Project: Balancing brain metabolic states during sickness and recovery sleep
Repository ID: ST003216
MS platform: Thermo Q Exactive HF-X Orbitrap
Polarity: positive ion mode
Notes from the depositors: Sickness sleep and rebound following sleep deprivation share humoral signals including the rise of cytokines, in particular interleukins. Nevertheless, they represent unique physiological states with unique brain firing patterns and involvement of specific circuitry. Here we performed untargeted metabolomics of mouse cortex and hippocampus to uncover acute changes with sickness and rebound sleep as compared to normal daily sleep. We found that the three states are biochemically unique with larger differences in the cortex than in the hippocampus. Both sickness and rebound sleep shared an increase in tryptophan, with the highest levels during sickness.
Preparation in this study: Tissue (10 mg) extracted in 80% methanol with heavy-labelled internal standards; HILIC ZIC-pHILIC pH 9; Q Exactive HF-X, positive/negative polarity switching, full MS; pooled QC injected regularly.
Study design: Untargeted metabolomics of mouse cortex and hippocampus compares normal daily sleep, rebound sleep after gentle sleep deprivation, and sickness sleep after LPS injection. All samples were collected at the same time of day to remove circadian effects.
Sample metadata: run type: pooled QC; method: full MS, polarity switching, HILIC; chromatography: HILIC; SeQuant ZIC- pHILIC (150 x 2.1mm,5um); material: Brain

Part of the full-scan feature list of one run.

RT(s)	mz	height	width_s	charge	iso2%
573	210.134	7.7e5	239	-	-
573	245.563	7.0e5	9	-	-
573	212.069	5.2e5	13	-	-
573	671.060	4.9e5	8	-	-
573	264.039	4.7e5	8	-	-
573	114.055	4.1e5	9	-	-
573	113.059	3.3e5	16	-	-
573	360.060	3.1e5	8	-	-
573	420.163	2.8e5	11	-	-
573	508.109	2.8e5	9	-	-
573	549.081	2.7e5	8	-	-
574	245.061	5.3e6	8	-	-
574	171.113	4.4e6	78	-	-
574	97.028	2.9e6	8	-	-
574	125.071	1.7e6	219	-	-
574	649.079	1.7e6	7	-	-
574	205.082	1.6e6	9	-	-
574	347.025	1.4e6	10	1	-
574	112.051	1.1e6	7	-	-
574	106.086	8.2e5	12	-	-
574	360.150	6.5e5	16	-	-
574	164.085	6.3e5	21	-	-
574	263.087	4.4e5	8	-	-
574	293.098	3.7e5	8	-	-
574	813.150	3.6e5	7	-	-
574	177.100	2.8e5	7	-	-
574	227.066	2.7e5	6	-	-
574	259.092	2.6e5	8	-	-
575	190.107	1.3e6	224	-	-
575	342.069	9.5e5	8	-	-
575	212.089	6.6e5	15	-	-
575	263.050	3.5e5	19	-	-
575	403.020	3.0e5	9	-	-
575	70.065	3.0e5	9	-	-
575	709.045	2.9e5	6	-	-
575	168.069	2.9e5	35	-	-
576	176.971	3.2e6	16	-	-
576	239.139	3.1e6	92	-	-
576	157.080	3.0e6	6	-	-
576	336.140	1.8e6	9	1	-
